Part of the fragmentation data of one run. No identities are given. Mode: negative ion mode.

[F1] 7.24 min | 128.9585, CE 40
61.987:100 77.071:3 98.937:4 113.925:20

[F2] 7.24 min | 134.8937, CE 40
61.987:2 99.925:4 134.894:100

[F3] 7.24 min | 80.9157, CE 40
80.916:100

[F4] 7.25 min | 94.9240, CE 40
78.958:3 79.956:2 94.924:100

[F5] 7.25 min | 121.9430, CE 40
61.987:100 63.991:3 121.943:4

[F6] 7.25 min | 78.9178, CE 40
78.918:100 78.940:1

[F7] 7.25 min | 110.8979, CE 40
68.994:53 80.135:15 110.898:100

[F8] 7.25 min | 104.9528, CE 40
58.037:77 76.105:76 77.888:73 80.060:75 104.951:100

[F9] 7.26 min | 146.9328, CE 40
61.987:100

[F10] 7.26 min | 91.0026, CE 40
61.245:100

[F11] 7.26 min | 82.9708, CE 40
51.138:100

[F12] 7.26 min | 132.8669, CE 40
92.025:1 97.930:1 99.925:14 100.933:17 101.933:2 115.920:100 115.950:2 116.920:14 117.919:1 132.867:34

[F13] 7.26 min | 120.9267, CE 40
61.987:100 63.992:2

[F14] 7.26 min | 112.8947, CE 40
62.567:6 68.995:15 88.634:6 97.930:100 112.894:9

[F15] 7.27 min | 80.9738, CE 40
80.916:100 80.939:1

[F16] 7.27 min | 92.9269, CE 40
79.956:1 92.927:100

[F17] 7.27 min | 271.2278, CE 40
61.987:5 92.927:45 94.924:100 96.921:24 152.883:17 154.880:12 184.018:3 212.840:12 225.222:49 226.227:8 271.228:94

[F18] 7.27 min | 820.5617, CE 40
61.987:16 78.958:9 92.927:2 94.923:2 114.098:1 119.945:2 168.041:2 224.072:1 267.788:2 281.249:100 282.252:12 303.107:2 506.324:3 770.570:43 770.820:1 771.577:15

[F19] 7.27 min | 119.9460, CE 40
61.987:100 119.946:4

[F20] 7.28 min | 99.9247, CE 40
56.980:1 83.930:1 99.925:100

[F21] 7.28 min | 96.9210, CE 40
76.926:4 78.958:13 96.921:100

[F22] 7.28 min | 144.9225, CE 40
61.987:100 100.933:1 115.920:1

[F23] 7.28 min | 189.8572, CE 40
53.044:2 61.987:27 121.942:2 132.923:3 143.843:2 143.865:100 145.863:14 161.875:10 189.857:12

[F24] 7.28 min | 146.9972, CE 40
61.987:100

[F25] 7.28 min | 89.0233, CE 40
50.372:3 57.351:3 71.013:3 80.139:3 89.023:100

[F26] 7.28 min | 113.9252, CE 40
97.930:11 99.925:100 113.925:31

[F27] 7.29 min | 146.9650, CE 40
61.987:100 146.965:1

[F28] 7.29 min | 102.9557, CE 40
61.987:74 74.961:100

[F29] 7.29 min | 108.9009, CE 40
52.580:7 58.808:7 60.194:6 72.574:8 80.203:8 108.901:100

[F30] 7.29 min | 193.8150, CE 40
158.846:10 160.841:100 160.890:2 193.815:4

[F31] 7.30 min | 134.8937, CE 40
61.987:3 78.918:1 99.925:4 134.894:100

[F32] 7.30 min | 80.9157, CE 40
80.894:1 80.916:100 80.938:1

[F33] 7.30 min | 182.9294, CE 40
61.987:100 108.901:1 182.929:48

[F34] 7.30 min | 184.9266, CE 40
61.987:100 63.992:2 100.933:1 110.899:2 115.919:2 139.871:2 140.876:1 184.927:61

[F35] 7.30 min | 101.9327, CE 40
61.987:13 101.934:100

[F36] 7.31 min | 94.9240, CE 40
78.958:3 79.956:1 94.924:100

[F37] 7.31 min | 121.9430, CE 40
61.987:100 63.991:3 120.036:1 121.942:5

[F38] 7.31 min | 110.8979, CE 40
68.994:20 110.898:100

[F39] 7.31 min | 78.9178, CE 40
78.897:1 78.918:100 78.939:1

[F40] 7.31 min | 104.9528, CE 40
92.959:100

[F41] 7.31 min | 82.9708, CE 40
61.893:74 65.605:88 80.136:100

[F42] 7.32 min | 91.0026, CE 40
65.870:100 73.213:97 74.552:96

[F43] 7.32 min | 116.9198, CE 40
73.029:2 99.925:100 100.925:38 101.923:10

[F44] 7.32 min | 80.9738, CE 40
80.916:100 80.938:1

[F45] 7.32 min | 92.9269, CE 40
60.977:2 73.934:1 79.956:2 92.927:100

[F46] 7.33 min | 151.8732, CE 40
78.919:2 80.058:2 92.926:3 94.931:16 107.957:6 108.944:12 110.925:100 110.951:3 111.925:6 118.899:11 120.896:3 123.951:12 124.947:10 151.873:90

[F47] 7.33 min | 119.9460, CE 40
61.987:100 82.609:1 92.959:8 119.947:3

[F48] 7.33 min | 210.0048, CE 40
61.987:100 174.839:2

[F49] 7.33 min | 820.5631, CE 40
61.987:28 78.958:8 128.891:2 130.888:2 132.886:2 168.042:3 281.174:2 281.248:100 282.252:15 303.085:2 506.331:3 767.305:1 770.569:40 771.571:16 772.591:1

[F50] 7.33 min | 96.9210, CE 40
80.054:20 80.131:19 96.922:100

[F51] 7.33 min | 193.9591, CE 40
61.987:1 158.846:9 160.841:100

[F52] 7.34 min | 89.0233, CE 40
54.961:3 58.025:3 68.677:4 89.023:100

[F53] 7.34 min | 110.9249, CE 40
110.898:5 110.925:100 110.953:3 111.019:5

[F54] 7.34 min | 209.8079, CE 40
61.987:100 163.955:1 174.839:1

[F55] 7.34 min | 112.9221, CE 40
67.832:2 97.930:7 112.922:100

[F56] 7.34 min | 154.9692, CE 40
61.987:100 112.922:5

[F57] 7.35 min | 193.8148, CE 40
61.987:5 158.846:10 160.818:2 160.841:100 160.892:1 164.963:2 193.815:4

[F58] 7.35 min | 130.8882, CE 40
115.920:1 130.888:100

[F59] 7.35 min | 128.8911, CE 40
128.891:100 128.928:1 128.934:1

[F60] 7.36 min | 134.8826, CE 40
99.925:100

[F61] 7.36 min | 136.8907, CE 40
61.987:2 94.930:27 110.897:1 110.925:100 136.891:27

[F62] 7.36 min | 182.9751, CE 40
61.987:100

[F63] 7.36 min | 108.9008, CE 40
54.568:21 98.004:21 108.900:100

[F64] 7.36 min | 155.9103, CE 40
61.987:100 155.910:65

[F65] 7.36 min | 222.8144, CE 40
128.891:100 128.926:2 129.892:9 130.888:47 222.814:6

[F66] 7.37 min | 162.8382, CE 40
61.987:1 135.006:1 162.838:100

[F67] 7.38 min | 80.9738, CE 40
70.980:100

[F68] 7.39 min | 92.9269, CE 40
79.362:5 80.144:5 92.927:100

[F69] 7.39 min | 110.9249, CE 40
71.029:1 110.925:100

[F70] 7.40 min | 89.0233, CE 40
54.509:3 60.455:4 89.023:100

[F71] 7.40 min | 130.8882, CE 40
130.843:1 130.888:100 130.935:1

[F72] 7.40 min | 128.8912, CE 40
128.845:1 128.891:100 128.927:2

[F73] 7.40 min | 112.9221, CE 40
68.994:2 97.930:2 112.922:100

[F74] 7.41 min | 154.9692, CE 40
61.987:100 112.922:3

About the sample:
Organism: Homo sapiens
Acquired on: Thermo Orbitrap Exploris 120
Method: negative ion mode, C18
Material: whole blood
Run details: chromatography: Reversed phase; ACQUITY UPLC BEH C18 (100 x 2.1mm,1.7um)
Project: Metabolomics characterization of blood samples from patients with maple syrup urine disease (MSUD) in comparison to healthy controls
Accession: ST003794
